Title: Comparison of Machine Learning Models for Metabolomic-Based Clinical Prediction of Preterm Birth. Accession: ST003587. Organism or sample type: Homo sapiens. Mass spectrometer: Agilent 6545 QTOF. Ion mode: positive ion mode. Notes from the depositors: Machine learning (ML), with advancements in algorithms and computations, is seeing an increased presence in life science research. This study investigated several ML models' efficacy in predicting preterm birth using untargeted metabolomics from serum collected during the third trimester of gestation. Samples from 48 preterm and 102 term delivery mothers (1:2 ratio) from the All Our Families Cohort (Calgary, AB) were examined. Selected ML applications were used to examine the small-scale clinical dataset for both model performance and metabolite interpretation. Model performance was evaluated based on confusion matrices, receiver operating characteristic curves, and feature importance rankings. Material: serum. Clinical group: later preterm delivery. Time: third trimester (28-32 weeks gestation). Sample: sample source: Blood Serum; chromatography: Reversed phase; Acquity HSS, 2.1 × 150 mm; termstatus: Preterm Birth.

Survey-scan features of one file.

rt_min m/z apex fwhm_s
4.03 253.104 4.3e3 4
4.03 700.387 2.7e3 6
4.03 261.069 8.5e2 3
4.04 275.144 2.7e3 3
4.04 667.376 1.2e3 6
4.04 612.334 8.5e2 14
4.04 251.088 1.9e3 4
4.05 156.081 4.3e3 5
4.05 174.112 3.1e3 3
4.05 524.282 1.8e3 7
4.05 616.368 9.5e2 12
4.05 213.073 5.6e3 3
4.05 189.050 1.8e3 3
4.05 218.076 1.5e3 3
4.06 594.324 2.0e3 14
4.06 542.300 1.6e3 17
4.06 183.033 7.7e2 4
4.07 300.148 1.5e3 6
4.07 155.106 1.4e3 4
4.07 97.065 1.2e3 10
4.07 463.289 8.3e2 4
4.07 293.185 2.3e3 3
4.07 165.048 1.3e3 4
4.08 100.075 1.2e3 15
4.08 275.079 9.5e2 6
4.08 115.040 8.0e2 6
4.09 211.057 3.4e3 3
4.09 169.085 2.2e3 5
4.09 128.107 9.8e2 3
4.10 377.141 3.3e3 3
4.10 219.098 1.6e3 3
4.10 414.198 1.0e3 3
4.10 109.064 7.4e2 5
4.10 237.073 8.0e2 11
4.11 259.114 3.1e3 11
4.11 113.023 1.4e3 4
4.11 204.123 7.7e2 4
4.11 185.078 4.7e3 6
4.11 255.120 2.1e3 13
4.11 127.038 1.8e3 4
4.11 640.359 1.7e3 11
4.11 289.124 1.5e3 3
4.11 281.094 7.3e2 7
4.12 317.206 3.6e3 3
4.12 172.103 1.6e3 5
4.12 441.245 1.5e3 5
4.12 255.083 1.1e3 5
4.12 289.151 9.1e2 21
4.12 126.059 9.1e2 3
4.12 127.056 3.2e3 3
4.12 243.119 2.7e3 6
4.12 161.560 2.1e3 3
4.12 260.165 1.8e3 3
4.12 121.101 1.3e3 3
4.12 177.050 8.7e2 5
4.13 243.138 1.4e3 3
4.13 286.106 9.1e2 4
4.13 116.106 8.5e2 3
4.14 227.125 1.7e3 7
4.14 251.124 2.4e3 3
4.14 209.128 1.6e3 3
4.14 186.068 1.2e3 4
4.14 205.087 7.8e2 6
4.14 95.049 7.7e2 3
4.15 344.193 4.7e3 7
4.15 203.138 3.8e3 3
4.15 202.083 1.7e3 4
4.15 371.226 7.3e2 3
4.15 141.091 2.1e3 4
4.16 263.138 8.8e2 3
4.16 201.109 8.7e2 4
4.17 189.050 3.8e3 4
4.17 221.128 2.9e3 3
4.17 183.033 1.5e3 4
4.17 99.080 1.1e3 4
4.17 103.528 9.8e2 4
4.17 753.448 8.2e2 2
4.17 287.101 4.5e3 6
4.17 112.533 1.3e3 4
4.17 305.147 7.0e2 4
4.18 207.108 5.2e3 3
4.18 257.099 3.8e3 3
4.18 127.074 2.0e3 11
4.18 253.153 1.8e3 3
4.18 509.271 8.8e2 18
4.18 173.080 8.2e2 4
4.18 123.091 7.3e2 2
4.18 195.063 1.2e3 4
4.19 165.052 3.1e3 3
4.19 135.080 7.5e2 4
4.20 160.133 5.1e3 3
4.20 333.147 4.4e3 4
4.20 114.128 1.9e3 3
4.20 125.059 1.2e3 4
4.20 372.497 1.1e3 3
4.20 550.259 8.2e2 3
4.20 263.051 7.0e2 4
4.21 191.029 1.4e3 3
4.21 345.177 8.3e2 4
4.21 227.149 1.7e3 3
4.21 242.084 9.8e2 5
4.22 407.187 4.7e3 3
4.22 285.129 9.2e2 8
4.22 139.006 9.3e2 4
4.23 123.080 5.8e3 4
4.23 148.562 3.2e3 3
4.23 128.049 1.1e3 3
4.23 455.259 1.1e3 2
4.23 209.115 7.7e2 4
4.23 222.148 7.5e2 4
4.23 362.240 5.2e3 3
4.23 193.143 2.0e3 6
4.23 301.095 2.0e3 3
4.23 453.244 1.1e3 2
4.23 294.085 8.4e2 6
4.24 235.094 5.3e3 4
4.24 415.511 4.8e3 3
4.24 614.780 4.2e3 3
4.24 626.350 2.6e3 19
4.24 311.885 2.1e3 4
4.24 402.862 1.9e3 3
4.24 622.762 1.5e3 4
4.24 312.136 1.3e3 4
4.24 287.143 1.2e3 6
4.24 278.098 9.7e2 9
4.24 610.318 7.4e2 6
4.24 513.302 7.1e2 3
4.25 652.366 5.6e3 15
4.25 402.234 5.3e3 4
4.25 217.097 2.0e3 3
4.25 364.222 1.1e3 12
4.25 625.771 1.0e3 3
4.25 129.091 2.0e3 4
4.25 521.748 8.5e2 4
4.25 166.085 7.2e2 5
4.26 353.489 1.2e3 4
4.26 450.880 2.4e3 3
4.26 811.455 2.3e3 11
4.26 347.898 2.2e3 4
4.26 253.140 2.0e3 3
4.26 635.351 1.9e3 6
4.26 705.392 1.9e3 12
4.26 723.402 1.1e3 9
4.26 694.789 1.1e3 3
4.26 697.797 1.1e3 3
4.26 361.151 8.6e2 5
4.26 477.229 8.3e2 4
4.27 686.807 4.1e3 3
4.27 670.376 2.5e3 10
4.27 348.149 2.2e3 3
4.27 751.427 2.0e3 11
4.27 653.368 2.0e3 15
4.27 765.418 1.3e3 9
4.27 668.362 9.6e2 10
4.27 463.529 3.5e3 4
4.27 643.290 2.3e3 3
4.27 421.869 1.2e3 4
4.27 326.392 9.4e2 4
4.28 229.104 3.7e3 8
4.28 434.518 2.1e3 3
4.28 179.154 1.7e3 4
4.28 326.141 1.0e3 4
4.28 175.073 1.0e3 4
4.28 269.098 9.7e2 4
4.28 651.274 8.2e2 3
4.28 245.135 4.1e3 4
4.28 768.848 3.2e3 3
4.28 205.083 1.3e3 4
4.28 512.901 1.1e3 4
4.28 165.091 8.5e2 4
4.28 394.414 8.2e2 4
4.28 706.394 8.0e2 11
4.28 779.838 7.9e2 3
4.28 319.168 7.4e2 6
4.29 206.078 3.8e3 3
4.29 169.086 3.5e3 6
4.29 177.051 2.0e3 4
4.29 208.094 1.8e3 3
4.29 162.128 1.6e3 4
4.29 525.550 1.1e3 3
4.29 520.228 1.0e3 3
4.29 231.058 8.3e2 7
4.30 421.166 4.3e3 3
4.30 273.130 9.7e2 3
4.30 394.665 8.4e2 4
4.30 416.213 7.2e2 4
4.30 227.089 4.5e3 4
4.30 243.119 1.0e3 8
4.30 109.064 8.9e2 6
4.31 234.109 3.2e3 3
4.31 737.418 2.4e3 13
4.31 135.080 1.5e3 3
4.31 109.101 9.7e2 5
4.31 187.096 7.3e2 4
4.31 363.197 4.8e3 3
4.31 175.034 4.7e3 6
4.31 255.120 2.1e3 5
4.31 552.313 1.6e3 5
4.31 254.174 1.0e3 3
4.32 432.278 2.6e3 3
4.32 271.114 1.2e3 5
4.32 139.075 1.1e3 4
4.33 560.311 8.6e2 13
4.33 456.248 1.2e3 5
4.33 923.526 9.2e2 11
4.34 174.068 1.9e3 3
4.35 214.105 3.4e3 3
4.35 781.444 2.0e3 12
4.35 876.484 1.3e3 10
4.35 386.203 9.2e2 5
4.35 774.283 8.4e2 4
4.35 834.470 7.6e2 13
4.35 263.149 7.3e2 3
4.35 376.906 5.4e3 3
4.35 752.303 4.6e3 3
4.35 496.549 1.6e3 3
4.35 507.194 1.2e3 4
4.35 514.519 1.1e3 3
4.35 766.301 1.1e3 4
4.35 211.132 1.0e3 5
4.35 377.407 8.2e2 4
4.35 418.229 8.2e2 13
4.35 380.648 7.9e2 4
4.36 156.081 4.2e3 4
4.36 755.311 2.9e3 4
4.36 763.293 1.4e3 3
4.36 779.432 8.4e2 16
4.36 771.277 7.0e2 3
4.37 154.086 3.2e3 3
4.37 196.094 1.8e3 6
4.37 990.568 1.2e3 13
4.37 283.114 1.2e3 14
4.37 303.140 3.9e3 7
4.37 764.436 1.8e3 18
4.37 782.447 9.1e2 14
4.37 583.310 7.4e2 7
4.38 400.219 1.4e3 13
4.38 217.098 9.0e2 3
4.38 620.339 8.2e2 16
4.38 189.050 7.6e2 5
4.38 213.110 5.3e3 4
4.38 166.123 3.7e3 3
4.38 207.062 3.6e3 13
4.38 989.565 2.4e3 13
4.38 120.055 1.2e3 4
4.38 179.067 1.1e3 5
4.38 506.778 7.4e2 12
4.39 419.756 1.1e3 12
4.39 303.167 1.0e3 13
4.39 173.107 7.1e2 4
4.40 763.434 4.0e3 16
4.40 235.070 1.6e3 3
4.40 377.174 1.4e3 3
4.40 161.057 1.3e3 4
4.40 478.308 7.6e2 9
4.41 816.460 1.1e3 13
4.41 291.119 8.5e2 7
4.41 269.185 7.5e2 4
4.41 521.255 9.1e2 3
4.42 739.329 4.3e3 3
4.42 505.871 1.3e3 4
4.42 750.319 8.3e2 3
4.42 506.277 1.3e3 14
4.42 123.091 8.0e2 5
4.42 493.223 7.3e2 3
4.43 183.101 2.4e3 4
4.43 609.790 2.0e3 3
4.43 172.133 1.0e3 3
4.43 230.084 9.7e2 3
4.43 111.116 8.7e2 3
4.43 252.066 1.8e3 3
4.43 497.773 1.2e3 10
4.44 225.073 3.8e3 8
4.44 475.290 1.1e3 11
4.44 746.418 1.1e3 9
4.44 663.381 9.6e2 8
4.45 892.512 1.1e3 17
4.45 248.125 7.1e2 3
4.46 275.136 5.3e3 3
4.46 497.271 2.0e3 23
4.46 171.099 1.4e3 5
4.46 242.149 1.1e3 3
4.46 253.153 7.9e2 2
4.46 193.083 5.0e3 5
4.47 455.261 4.8e3 5
4.47 476.304 4.6e3 3
4.47 477.305 2.9e3 9
4.47 285.129 2.0e3 4
4.47 209.115 1.3e3 5
4.47 459.278 1.0e3 3
4.47 465.192 3.3e3 3
4.47 874.502 2.6e3 15
4.47 257.099 1.2e3 4
4.47 973.562 1.0e3 13
4.48 212.117 2.6e3 3
4.48 251.088 1.7e3 5
4.48 207.099 2.2e3 8
4.48 258.130 1.7e3 7
4.48 848.486 1.3e3 23
4.48 240.179 1.2e3 3
4.48 155.106 1.0e3 5
4.48 126.091 7.4e2 5
4.49 407.223 2.3e3 4
4.49 254.174 1.0e3 6
4.49 331.170 7.8e2 4
4.49 179.067 3.2e3 5
4.49 875.504 1.3e3 15
4.50 185.128 5.3e3 3
4.51 175.074 3.3e3 4
4.51 561.810 1.5e3 12
4.51 344.193 7.7e2 5
4.51 194.115 7.4e2 5
4.52 153.090 9.2e2 12
4.52 511.287 1.2e3 14
4.52 531.325 7.8e2 11
4.53 186.112 7.7e2 3
4.53 197.115 3.6e3 5
4.53 552.806 2.1e3 11
4.53 562.312 8.6e2 12
4.54 191.028 1.6e3 4
4.54 560.807 7.2e2 18
4.54 514.305 1.6e3 10
4.54 166.086 1.3e3 4
4.54 959.555 8.3e2 24
4.54 124.990 8.2e2 3
4.54 517.221 7.8e2 4
4.55 279.169 4.6e3 4
4.55 985.570 1.7e3 15
4.55 731.407 7.5e2 11
4.55 231.055 7.0e2 3
4.55 608.340 2.4e3 14
4.55 61.007 1.2e3 15
4.55 567.326 1.1e3 12
4.55 565.281 8.9e2 4
4.56 269.099 4.0e3 3
4.56 253.140 2.2e3 6
4.56 129.091 1.6e3 4
4.56 639.357 8.3e2 10
4.56 541.814 8.2e2 10
4.56 230.138 7.3e2 5
4.57 248.125 1.6e3 3
4.57 617.345 1.4e3 9
4.57 170.117 1.2e3 4
4.57 111.080 1.2e3 7
4.57 530.824 1.1e3 12
4.57 163.549 7.4e2 3
4.57 386.203 2.5e3 4
4.57 588.373 2.4e3 4
4.58 218.175 4.9e3 3
4.58 195.099 4.5e3 4
4.58 566.329 3.0e3 10
4.58 672.878 1.1e3 8
4.58 294.691 1.1e3 4
4.58 313.664 9.2e2 4
4.58 663.874 1.2e3 16
4.58 224.127 9.4e2 3
4.59 358.209 1.3e3 4
4.59 929.544 3.1e3 12
4.59 324.143 1.8e3 6
4.59 257.135 1.7e3 13
4.59 206.078 8.3e2 4
4.60 520.331 4.8e3 3
4.60 199.131 1.8e3 4
4.60 503.304 9.7e2 3
4.60 283.163 8.2e2 8
4.60 347.166 2.2e3 7
4.60 271.128 8.2e2 2
4.60 586.357 8.1e2 15
4.61 255.120 2.1e3 7
4.61 402.234 1.7e3 4
4.62 237.161 8.2e2 4
4.62 104.545 7.5e2 4
4.62 97.036 7.3e2 4
4.62 138.062 1.7e3 5
4.62 118.050 1.6e3 5
4.62 245.087 1.5e3 5
4.62 143.060 1.1e3 5
4.62 106.991 1.0e3 5
4.62 256.060 7.2e2 3
4.63 193.077 2.4e3 4
4.63 337.210 1.7e3 4
4.63 509.219 1.3e3 4
4.63 104.044 5.8e3 4
4.63 251.146 4.0e3 3
4.63 265.104 1.5e3 5
4.63 83.530 1.3e3 4
4.63 114.091 8.6e2 4
4.63 211.143 7.4e2 4
4.64 393.182 1.5e3 3
4.64 249.109 3.2e3 7
4.64 129.110 9.0e2 4
4.65 475.323 2.4e3 3
4.65 192.101 2.4e3 4
4.65 139.075 1.9e3 5
4.65 451.249 1.1e3 5
4.65 469.276 9.3e2 6
4.65 252.158 7.5e2 4
4.66 221.077 1.1e3 6
4.66 263.124 1.0e3 5
4.66 203.044 7.3e2 4
